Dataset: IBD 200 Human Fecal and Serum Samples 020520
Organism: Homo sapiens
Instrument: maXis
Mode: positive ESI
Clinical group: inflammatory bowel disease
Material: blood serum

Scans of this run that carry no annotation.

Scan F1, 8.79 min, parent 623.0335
mz rel_int
623.0316 100
540.0063 89
477.9944 31
558.0141 28
475.9952 18
455.9879 11
415.9744 11
393.9653 11
541.0106 10
413.9802 10
331.9541 9
395.9652 7
351.9631 7
333.9495 5
267.9400 4
353.9578 4
289.9469 4
477.0008 4

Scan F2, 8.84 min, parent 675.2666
mz rel_int
675.2672 100
407.1439 49
184.0740 17
408.1474 12
639.4464 7
147.1025 6
134.0881 5
169.0850 5
111.0438 5
81.0713 4
673.1705 4
374.7181 4
409.1395 4

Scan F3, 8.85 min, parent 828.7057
mz rel_int
184.0742 100
773.5151 15
649.5122 11
774.5176 10
185.0784 9
650.5295 7
89.0586 6
103.0754 5
629.5500 5
86.0983 5
826.6721 5
775.5837 5
775.5193 4
824.6603 4
117.0906 4

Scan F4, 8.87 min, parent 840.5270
mz rel_int
184.0734 100
782.5659 24
836.6133 14
783.5671 14
837.6255 12
837.6815 11
723.4882 9
185.0786 8
778.6047 7
599.4924 7
838.6874 6
784.5729 5
653.6033 5
838.6231 4
180.1049 4

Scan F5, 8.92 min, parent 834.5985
mz rel_int
184.0735 100
832.5871 42
492.4756 40
834.5947 35
649.5189 21
236.2377 21
86.0971 19
776.5885 19
773.5117 18
264.2696 17
493.4821 17
146.9828 15
651.5297 13
775.5363 12
774.5163 12
777.5977 10
816.5812 9
474.4732 9

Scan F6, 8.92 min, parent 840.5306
mz rel_int
184.0728 100
782.5666 21
837.6077 18
185.0777 14
838.6302 10
840.5282 9
783.5646 9
837.6795 8
836.6116 8
723.4980 6
777.5927 6
784.5775 6
133.0883 6
89.0606 5
654.6295 5
146.9805 5

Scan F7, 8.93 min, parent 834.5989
mz rel_int
184.0738 100
492.4773 30
832.5878 23
236.2370 22
773.5084 22
834.5897 19
776.5937 16
649.5135 15
493.4804 13
146.9837 12
651.5336 11
774.5691 11
774.5159 10
86.0977 9
652.5990 9
650.5185 9
816.5812 8
264.2711 8

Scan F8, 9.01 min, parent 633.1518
mz rel_int
633.1505 100
357.0653 7
225.0583 4
356.0744 4
358.0646 2
355.0641 2
282.0520 2
287.0061 2
267.9991 2
223.0593 2
300.0635 2
267.0056 2
361.0276 2
371.1026 1
193.0871 1
301.0665 1
373.1006 1
103.0758 1

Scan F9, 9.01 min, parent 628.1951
mz rel_int
355.0698 100
223.0652 61
356.0688 31
285.0107 24
299.0641 20
371.1000 18
266.9999 17
359.0292 16
73.0477 14
357.0744 12
281.0508 11
297.0802 10
342.0168 9
267.9965 8
372.1069 8
207.0329 7
225.0446 7
149.0444 6

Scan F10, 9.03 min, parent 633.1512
mz rel_int
633.1509 100
357.0686 6
225.0627 5
223.0649 5
358.0695 4
281.0482 4
355.0708 2
267.0123 2
373.0956 2
359.0299 2
297.0754 2
356.0661 2
342.0201 2
372.1049 1
282.0535 1
371.1071 1

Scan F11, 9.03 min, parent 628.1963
mz rel_int
355.0701 100
223.0646 52
356.0685 36
371.1028 35
357.0678 28
281.0505 27
299.0623 19
285.0084 18
225.0444 16
207.0311 15
359.0334 15
341.0155 14
300.0612 13
266.9988 12
358.0712 12
224.0686 8
297.0846 8
373.1071 6

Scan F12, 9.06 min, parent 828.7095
mz rel_int
184.0732 100
773.5017 9
774.5818 8
649.5176 6
650.5245 6
146.9825 5

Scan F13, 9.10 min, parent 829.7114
mz rel_int
184.0736 100
649.5139 16
773.5179 10
185.0780 8
776.5916 8
651.5361 7
774.5107 6
774.5810 6
829.7094 6
827.6857 5
775.5334 5
146.9822 5
650.5897 4
86.0966 4

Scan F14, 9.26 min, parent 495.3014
mz rel_int
495.2991 100
187.0320 7
252.8742 6
435.2408 6
439.2043 6
237.1108 5

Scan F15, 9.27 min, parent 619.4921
mz rel_int
540.0060 100
619.4897 28
558.0183 27
477.9907 19
339.2512 17
393.9728 16
475.9920 16
455.9840 14
617.4754 12
279.1137 11
223.0540 11
340.2551 10
413.9794 9
351.9575 7
541.0078 6
353.9666 6
291.9399 6
509.1839 6

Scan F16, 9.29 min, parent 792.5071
mz rel_int
184.0735 100
185.0765 22
186.0781 12
788.6065 11
789.6169 6

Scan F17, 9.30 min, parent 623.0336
mz rel_int
623.0342 100
540.0067 87
339.2511 32
619.4929 31
475.9939 23
620.4944 22
477.9850 21
558.0192 21
541.0071 19
455.9848 16
393.9719 12
413.9751 9
391.9733 8
621.5004 8
340.2564 7
331.9544 7
125.9937 7
415.9778 6

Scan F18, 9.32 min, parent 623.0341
mz rel_int
623.0308 100
540.0059 86
477.9926 29
558.0171 27
619.4890 23
393.9699 22
339.2515 22
475.9923 18
415.9706 14
620.4917 14
455.9847 10
340.2575 9
541.0065 8
331.9546 7
478.9770 7
457.9812 6
352.9411 6
351.9512 5

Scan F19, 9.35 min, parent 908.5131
mz rel_int
305.9812 100
908.5090 89
306.9828 16
184.0787 13
837.6874 9
133.0877 8
89.0597 8
283.0139 7
200.1422 7
283.9985 7
145.1264 6
782.5715 6
421.2198 6
439.7849 6
601.5172 5

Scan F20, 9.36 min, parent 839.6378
mz rel_int
184.0735 100
782.5700 12
776.5895 11
652.5958 10
837.6663 9
836.6207 9
835.6584 8
839.6274 5
778.6130 5
185.0798 5

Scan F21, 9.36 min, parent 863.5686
mz rel_int
808.5859 100
809.5914 35
184.0746 29
749.5095 28
603.5319 20
604.5362 18
723.5424 16
750.5020 11
625.5176 10
158.0917 10
801.5399 9
191.1252 9
724.5560 8
807.6333 8
133.0890 7
860.6296 7
861.5937 6
147.1024 6

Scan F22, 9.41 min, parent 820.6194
mz rel_int
184.0739 100
305.9820 22
185.0759 14
818.6021 11
89.0619 8
759.5274 7
764.5952 6
186.0810 6
133.0828 5
765.6122 5
640.6005 4
816.6355 4

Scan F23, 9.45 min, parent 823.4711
mz rel_int
184.0737 100
305.9812 29
823.4601 12
764.5867 6
185.0783 6
133.0873 4
640.5986 4
89.0588 4

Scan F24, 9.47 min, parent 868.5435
mz rel_int
808.5824 100
809.5875 82
184.0742 70
749.5144 37
866.5397 35
810.5938 32
522.5179 31
264.2725 24
265.2723 23
521.5041 22
868.5400 19
603.5314 15
503.5060 15
520.5068 14
846.6345 14
604.5395 13
625.5164 12
750.5182 9

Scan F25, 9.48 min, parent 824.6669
mz rel_int
184.0737 100
305.9813 26
306.9846 11
185.0777 9
824.6666 9
822.6398 8
133.0875 6
764.5913 5
89.0594 5
765.5988 4
206.0633 4

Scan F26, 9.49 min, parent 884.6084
mz rel_int
884.6083 100
283.9976 4
882.4781 3
184.0748 3
502.3358 2
627.5250 2
724.5535 2
723.5383 2
85.0661 2
123.0409 2
103.0749 2
305.9813 1
881.4731 1
881.7097 1
455.9585 1
881.5443 1
709.5140 1
766.6626 1

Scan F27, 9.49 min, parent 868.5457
mz rel_int
808.5869 100
809.5803 61
184.0729 40
264.2676 38
522.5184 33
749.5193 27
521.5159 26
810.5894 25
265.2710 25
133.0843 20
520.5115 19
866.5363 18
625.5161 17
266.2738 16
523.5191 9
750.5108 8
846.6297 8
191.1307 7

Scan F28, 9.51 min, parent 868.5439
mz rel_int
808.5816 100
809.5936 48
184.0743 29
810.5862 26
866.5407 18
625.5159 15
749.5085 15
750.5131 15
723.5406 10
626.5204 9
146.9842 9
521.5148 9
264.2728 7
603.5357 6
604.5402 6
724.5546 6
664.4669 6
265.2758 6

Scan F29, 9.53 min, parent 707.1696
mz rel_int
707.1680 100
184.0736 55
357.0669 8
186.0776 8
185.0756 8
355.0676 6
356.0670 4
73.0479 3
343.0190 3
223.0651 3
281.0481 3
207.0321 3
342.0215 3
300.0651 3
341.0183 3
285.0137 3
297.0840 2
359.0303 2

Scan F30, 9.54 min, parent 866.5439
mz rel_int
808.5839 100
184.0741 41
809.5822 38
749.5110 25
603.5349 17
810.5891 13
723.5451 13
866.5321 11
809.6532 10
625.5154 10
626.5176 9
520.5067 8
264.2679 7
750.5284 7
521.5121 6
85.0642 5
864.5678 5
751.5282 5

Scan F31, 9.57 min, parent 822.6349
mz rel_int
184.0742 100
305.9830 15
764.5852 13
822.6306 9
185.0785 8
86.0957 5
766.5922 4
640.6195 4

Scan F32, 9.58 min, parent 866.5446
mz rel_int
808.5817 100
809.5814 55
184.0730 41
749.5194 26
603.5387 23
723.5383 19
866.5432 16
750.5153 13
810.6060 13
604.5417 11
146.9798 10
625.5160 9
863.6389 7
86.0967 7
87.0452 6
626.5298 5
185.0769 5
282.2839 5

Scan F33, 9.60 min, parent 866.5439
mz rel_int
808.5831 100
809.5840 53
749.5090 30
184.0728 24
603.5360 23
866.5420 16
604.5378 14
750.5131 11
625.5154 10
89.0593 9
810.5952 9
723.5456 7
133.0843 7
626.5156 6
724.5613 6
103.0726 6
146.9785 5
751.5057 5

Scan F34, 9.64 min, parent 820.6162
mz rel_int
184.0728 100
305.9787 16
185.0764 16
818.5925 9
764.5943 8
186.0788 7
759.5266 6
89.0592 6
817.6011 6
86.0962 5
760.5309 5
502.3218 5
761.4778 5
148.1047 5
187.0808 5
761.5164 5
817.6687 4
816.7012 4

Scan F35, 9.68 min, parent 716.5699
mz rel_int
264.2688 100
184.0737 35
518.4914 31
537.5084 26
252.2725 21
282.2825 16
536.5026 14
265.2738 12
507.4915 10
698.5359 10
520.5032 10
506.4899 9
142.9404 7
519.4932 7
625.4049 6
115.1125 6
577.5378 5

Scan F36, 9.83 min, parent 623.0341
mz rel_int
623.0317 100
540.0054 96
558.0217 36
477.9905 30
455.9908 25
393.9717 25
475.9981 18
413.9779 13
351.9586 11
541.0115 10
415.9709 10
331.9567 9
289.9457 8
267.9406 6
292.9285 6
353.9539 5
456.9948 5
416.9626 4

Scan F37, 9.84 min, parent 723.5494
mz rel_int
723.5557 100
184.0737 55
540.4729 43
664.4633 38
665.4680 19
541.4795 14
685.4211 12
146.9822 11
89.0606 11
86.0967 9
686.4428 7
360.3315 7
603.4412 7
124.9973 7
133.0875 6
177.1126 6
185.0781 6
542.4780 6

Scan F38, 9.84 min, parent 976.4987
mz rel_int
808.5857 100
809.5901 43
810.6029 17
749.5021 15
184.0735 10
750.5183 8
834.5770 7
835.6721 7
782.5618 7
724.5497 6
836.6660 6
776.5848 6
625.5250 6
908.5037 6
833.6354 6
812.6038 5
751.5160 5
723.5122 5

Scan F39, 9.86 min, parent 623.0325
mz rel_int
540.0081 100
623.0319 93
477.9884 39
475.9972 26
558.0185 23
393.9670 21
415.9729 14
413.9757 14
331.9496 13
455.9911 13
541.0117 11
351.9583 6
353.9551 6
125.9902 5
80.9475 5
373.9598 5

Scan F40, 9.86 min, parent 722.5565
mz rel_int
722.5547 100
184.0745 32
540.4807 11
664.4712 10
185.0783 4
123.0414 3
665.4542 3
541.4736 3
666.4678 2
237.1081 2
103.0751 2

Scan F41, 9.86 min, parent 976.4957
mz rel_int
808.5842 100
809.5832 53
749.5104 19
835.6634 17
810.5864 10
146.9835 10
834.5751 7
811.6525 6
499.2107 6
626.5152 6
773.5089 5
812.6173 5
811.5938 5
202.1173 5

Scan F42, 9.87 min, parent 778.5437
mz rel_int
184.0729 100
722.5527 13
778.5394 10
185.0769 8
723.4932 7
599.5004 6
361.2720 5
420.3295 5
147.1039 4
133.0863 4
146.9799 4

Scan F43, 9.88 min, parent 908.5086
mz rel_int
305.9811 100
908.5068 59
306.9843 28
307.9830 9
184.0757 8
601.4744 7
283.0220 6
582.7344 5
809.5891 5

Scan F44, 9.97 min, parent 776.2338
mz rel_int
355.0696 100
184.0730 62
371.1028 43
281.0510 27
356.0694 27
299.0634 24
429.0890 24
297.0815 20
341.0189 18
223.0642 17
285.0129 17
359.0282 16
357.0711 13
372.1038 12
430.0949 11
445.1187 10
431.0869 9
73.0489 9

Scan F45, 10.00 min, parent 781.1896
mz rel_int
184.0738 100
781.1895 23
355.0691 6

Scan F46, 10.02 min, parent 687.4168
mz rel_int
687.4123 100
184.0742 17
685.4362 15
303.2009 4
289.1610 4
321.1733 4
390.3086 4
209.0779 3
190.9042 3
247.1392 3
609.3806 3
123.0829 3

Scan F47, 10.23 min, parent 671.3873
mz rel_int
671.3863 100
184.0730 13
479.2106 5
338.3427 5
385.2496 5
407.2096 5
323.1395 5
123.0410 5
293.1274 4
363.1898 4
269.1388 4
231.0959 4

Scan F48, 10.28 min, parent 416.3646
mz rel_int
151.0753 100
191.1071 18
150.0685 16
152.0814 15
416.3668 10
123.0786 8
177.0887 6
122.0729 5
137.0614 5

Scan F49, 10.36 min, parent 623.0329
mz rel_int
623.0309 100
540.0060 88
477.9894 31
558.0163 26
475.9951 23
393.9718 21
455.9877 18
413.9761 13
415.9683 12
541.0102 10
331.9553 8
204.9761 8
290.9260 7
457.9903 6
269.9382 6
289.9414 5
373.9647 5
353.9588 5

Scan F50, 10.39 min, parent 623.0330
mz rel_int
623.0303 100
540.0059 86
477.9879 28
558.0175 26
455.9890 19
475.9935 16
413.9782 15
393.9706 13
541.0034 7
457.9843 7
415.9734 6
331.9516 6
290.9288 5
289.9426 4
351.9669 4
395.9666 4
559.0225 3

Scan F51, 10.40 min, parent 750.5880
mz rel_int
750.5855 100
184.0747 31
185.0750 7
271.1191 6
137.0571 5
361.2399 5
408.2048 5
583.2717 4
250.1540 4
747.6053 4

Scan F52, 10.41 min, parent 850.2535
mz rel_int
355.0713 100
371.1010 83
429.0891 44
356.0709 42
223.0647 26
445.1226 25
372.1040 22
446.1194 18
359.0293 18
357.0660 18
430.0903 17
281.0513 16
373.0991 16
299.0638 16
297.0828 14
184.0737 14
341.0179 12
431.0881 10

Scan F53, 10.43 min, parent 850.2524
mz rel_int
355.0694 100
371.1018 58
356.0719 41
429.0893 40
445.1191 26
372.1027 25
299.0634 19
223.0641 19
357.0692 18
281.0508 17
430.0889 17
341.0196 16
359.0277 16
297.0825 14
373.0955 12
431.0870 10
446.1237 9
285.0104 8

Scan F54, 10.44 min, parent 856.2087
mz rel_int
856.2056 100
357.0653 95
355.0688 83
371.1007 55
356.0732 53
373.0990 49
184.0724 39
431.0890 39
281.0552 29
372.0968 27
430.0903 26
429.0901 26
359.0273 22
358.0683 20
448.1164 18
224.0667 17
300.0622 17
342.0140 17

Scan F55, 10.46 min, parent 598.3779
mz rel_int
124.0872 100
125.0902 20
123.0433 11
595.3857 7
307.1136 5
240.0993 4
363.1621 4
223.0925 4
95.0883 4

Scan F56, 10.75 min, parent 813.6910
mz rel_int
184.0737 100
809.5836 15
750.5197 13
146.9832 11
177.0893 6
626.5147 5
437.2050 5
185.0735 5
311.1493 5
810.6165 5
637.4837 4
751.5224 4
249.1150 4

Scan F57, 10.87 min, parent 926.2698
mz rel_int
355.0692 100
371.0999 97
372.1004 41
429.0894 38
445.1206 33
357.0703 30
356.0694 24
297.0850 23
223.0647 21
373.0981 20
430.0918 18
281.0520 16
359.0307 15
299.0614 15
519.1347 14
446.1277 10
266.9974 10
358.0721 9

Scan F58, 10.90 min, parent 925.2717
mz rel_int
355.0691 100
371.1021 85
356.0710 44
429.0897 37
445.1193 27
372.1026 24
431.0838 22
430.0855 22
299.0635 19
357.0654 19
359.0290 18
297.0826 17
223.0638 15
341.0203 15
281.0540 14
373.0992 13
446.1224 13
415.0413 8

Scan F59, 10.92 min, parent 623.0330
mz rel_int
540.0051 100
623.0322 94
477.9939 28
558.0197 27
475.9960 19
455.9882 13
393.9725 12
80.9492 10
333.9438 10
269.9358 9
457.9781 9
198.8596 7
413.9796 7
264.2608 7
415.9660 7
184.8881 7
223.0927 7
619.4301 6

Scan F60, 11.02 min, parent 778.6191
mz rel_int
778.6162 100
184.0756 9
639.4990 8
209.0810 8
178.0890 8
169.0447 6
269.1316 6
734.9917 5
363.1404 5
663.4998 5
774.6044 5
